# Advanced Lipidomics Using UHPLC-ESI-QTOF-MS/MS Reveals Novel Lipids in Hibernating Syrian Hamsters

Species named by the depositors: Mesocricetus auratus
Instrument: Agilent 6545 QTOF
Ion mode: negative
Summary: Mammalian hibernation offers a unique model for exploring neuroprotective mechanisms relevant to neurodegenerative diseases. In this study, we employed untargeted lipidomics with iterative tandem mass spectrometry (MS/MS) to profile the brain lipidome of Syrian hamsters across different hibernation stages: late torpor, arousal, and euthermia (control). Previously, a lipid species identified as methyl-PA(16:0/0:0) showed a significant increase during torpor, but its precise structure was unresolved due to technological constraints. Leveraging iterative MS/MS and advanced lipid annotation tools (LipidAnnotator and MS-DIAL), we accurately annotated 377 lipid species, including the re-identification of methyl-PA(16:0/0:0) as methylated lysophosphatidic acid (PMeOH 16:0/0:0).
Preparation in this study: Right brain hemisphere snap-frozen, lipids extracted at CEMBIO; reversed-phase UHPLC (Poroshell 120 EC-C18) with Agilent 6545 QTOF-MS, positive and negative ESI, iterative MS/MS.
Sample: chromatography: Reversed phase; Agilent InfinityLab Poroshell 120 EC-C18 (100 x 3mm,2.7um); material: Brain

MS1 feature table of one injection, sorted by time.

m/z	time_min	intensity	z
289.086	0.10	9.9e2	-
210.960	0.17	6.5e2	-
451.329	0.24	6.7e2	-
427.018	0.27	5.9e2	-
305.215	0.29	5.9e2	-
226.164	0.44	5.9e2	-
116.972	0.46	6.0e2	-
188.958	0.50	6.1e2	-
87.045	0.55	6.1e2	-
119.924	0.57	5.8e2	-
110.007	0.60	6.3e2	-
86.007	0.62	5.9e2	-
84.011	0.65	6.0e2	-
281.249	0.66	1.1e3	-
347.047	0.67	1.5e3	-
471.334	0.67	6.0e2	-
403.008	0.67	2.0e3	-
226.035	0.67	2.0e3	-
325.183	0.67	1.8e3	-
581.274	0.67	1.2e3	-
277.184	0.67	1.1e3	-
595.290	0.67	1.0e3	-
609.305	0.67	7.9e2	-
291.199	0.67	7.7e2	-
428.095	0.67	7.0e2	-
265.147	0.67	5.9e2	-
607.174	0.67	3.9e3	1
629.156	0.67	1.8e3	-
302.097	0.67	1.4e3	-
329.086	0.67	1.1e3	-
385.111	0.67	8.6e2	-
99.925	0.67	6.9e2	-
310.023	0.67	6.5e2	-
305.215	0.67	6.4e2	-
224.022	0.69	3.5e3	-
238.039	0.69	2.8e3	-
167.071	0.69	2.3e3	-
356.074	0.69	2.0e3	-
186.041	0.69	1.9e3	-
282.028	0.69	1.7e3	-
327.108	0.69	1.5e3	-
211.061	0.69	1.5e3	-
244.046	0.69	1.5e3	-
301.093	0.69	1.5e3	-
357.118	0.69	1.4e3	-
469.169	0.69	1.4e3	-
173.045	0.69	1.3e3	-
343.103	0.69	1.3e3	-
317.089	0.69	1.3e3	-
412.136	0.69	1.3e3	-
371.093	0.69	1.2e3	-
313.091	0.69	1.1e3	-
399.126	0.69	1.0e3	-
299.077	0.69	9.3e2	-
426.116	0.69	9.0e2	-
415.124	0.69	9.0e2	-
333.081	0.69	8.3e2	-
411.126	0.69	6.9e2	-
487.180	0.69	6.6e2	-
159.066	0.71	3.7e3	-
114.020	0.71	3.7e3	-
115.076	0.71	3.6e3	-
99.045	0.71	3.3e3	-
205.071	0.71	3.3e3	-
80.965	0.71	3.2e3	-
241.108	0.71	3.1e3	-
243.087	0.71	3.1e3	-
83.050	0.71	3.0e3	-
287.113	0.71	3.0e3	-
229.072	0.71	2.8e3	-
124.966	0.71	2.8e3	-
215.093	0.71	2.7e3	-
112.040	0.71	2.6e3	-
261.097	0.71	2.2e3	-
217.108	0.71	2.1e3	-
329.123	0.71	2.1e3	-
259.083	0.71	2.1e3	-
109.065	0.71	2.1e3	-
210.007	0.71	2.0e3	-
113.060	0.71	2.0e3	-
97.065	0.71	1.9e3	-
275.113	0.71	1.9e3	-
213.076	0.71	1.9e3	-
159.029	0.71	1.9e3	-
315.108	0.71	1.9e3	-
156.031	0.71	1.9e3	-
245.103	0.71	1.8e3	-
171.066	0.71	1.8e3	-
139.040	0.71	1.7e3	-
415.196	0.71	1.7e3	-
98.025	0.71	1.7e3	-
116.036	0.71	1.7e3	-
345.118	0.71	1.6e3	-
127.076	0.71	1.6e3	-
84.046	0.71	1.6e3	-
299.113	0.71	1.6e3	-
283.081	0.71	1.5e3	-
185.045	0.71	1.4e3	-
231.123	0.71	1.4e3	-
271.081	0.71	1.4e3	-
260.078	0.71	1.4e3	-
341.123	0.71	1.3e3	-
289.092	0.71	1.3e3	-
200.056	0.71	1.3e3	-
297.097	0.71	1.3e3	-
170.045	0.71	1.3e3	-
142.051	0.71	1.2e3	-
455.191	0.71	1.2e3	-
347.134	0.71	1.1e3	-
383.134	0.71	1.1e3	-
453.176	0.71	1.1e3	-
216.052	0.71	1.1e3	-
157.050	0.71	1.1e3	-
339.107	0.71	1.0e3	-
435.165	0.71	9.6e2	-
371.133	0.71	9.4e2	-
375.129	0.71	9.2e2	-
471.186	0.71	9.2e2	-
172.061	0.71	7.8e2	-
295.080	0.71	7.6e2	-
373.113	0.71	6.9e2	-
129.019	0.73	3.8e3	-
129.056	0.73	3.8e3	-
185.082	0.73	3.7e3	-
257.102	0.73	3.5e3	-
273.097	0.73	3.5e3	-
97.029	0.73	3.5e3	-
144.067	0.73	3.4e3	-
1010.026	0.73	3.1e3	-
145.014	0.73	3.0e3	-
259.118	0.73	2.9e3	-
182.045	0.73	2.8e3	-
141.092	0.73	2.7e3	-
313.128	0.73	2.7e3	-
138.056	0.73	2.7e3	-
255.087	0.73	2.4e3	-
141.055	0.73	2.2e3	-
71.014	0.73	2.1e3	-
439.196	0.73	2.1e3	-
311.113	0.73	2.0e3	-
281.104	0.73	1.9e3	-
109.029	0.73	1.9e3	-
215.056	0.73	1.9e3	-
437.181	0.73	1.8e3	-
397.186	0.73	1.7e3	-
143.035	0.73	1.7e3	-
421.185	0.73	1.7e3	-
413.180	0.73	1.7e3	-
153.055	0.73	1.6e3	-
315.144	0.73	1.6e3	-
423.201	0.73	1.6e3	-
214.048	0.73	1.5e3	-
331.139	0.73	1.5e3	-
273.134	0.73	1.4e3	-
283.118	0.73	1.3e3	-
247.118	0.73	1.3e3	-
331.103	0.73	1.2e3	-
111.081	0.73	1.2e3	-
225.076	0.73	1.1e3	-
73.029	0.73	1.0e3	-
69.035	0.73	9.8e2	-
385.151	0.73	9.7e2	-
353.122	0.73	8.6e2	-
457.204	0.73	6.8e2	-
201.039	0.74	3.5e3	-
171.028	0.74	3.0e3	-
137.024	0.74	3.0e3	-
93.034	0.74	2.8e3	-
43.019	0.74	2.5e3	-
103.040	0.74	2.0e3	-
169.050	0.74	1.8e3	-
126.003	0.74	1.8e3	-
68.996	0.74	1.4e3	-
184.060	0.74	1.3e3	-
232.046	0.74	1.1e3	-
44.999	0.74	6.8e2	-
85.066	0.74	6.7e2	-
143.072	0.76	2.1e3	-
325.127	0.76	1.6e3	-
125.024	0.76	1.5e3	-
1085.892	0.76	1.4e3	-
271.119	0.76	1.4e3	-
164.039	0.76	1.2e3	-
355.139	0.76	1.1e3	-
116.072	0.78	3.9e3	-
187.097	0.78	2.9e3	-
143.107	0.78	2.8e3	-
175.097	0.78	2.2e3	-
123.045	0.78	1.8e3	-
239.092	0.78	1.8e3	-
155.071	0.78	1.7e3	-
181.086	0.78	1.5e3	-
74.025	0.78	1.3e3	-
81.035	0.78	1.1e3	-
169.986	0.78	8.8e2	-
339.145	0.78	8.4e2	-
186.114	0.78	7.3e2	-
200.129	0.80	3.6e3	-
165.055	0.80	3.3e3	-
115.020	0.80	3.0e3	-
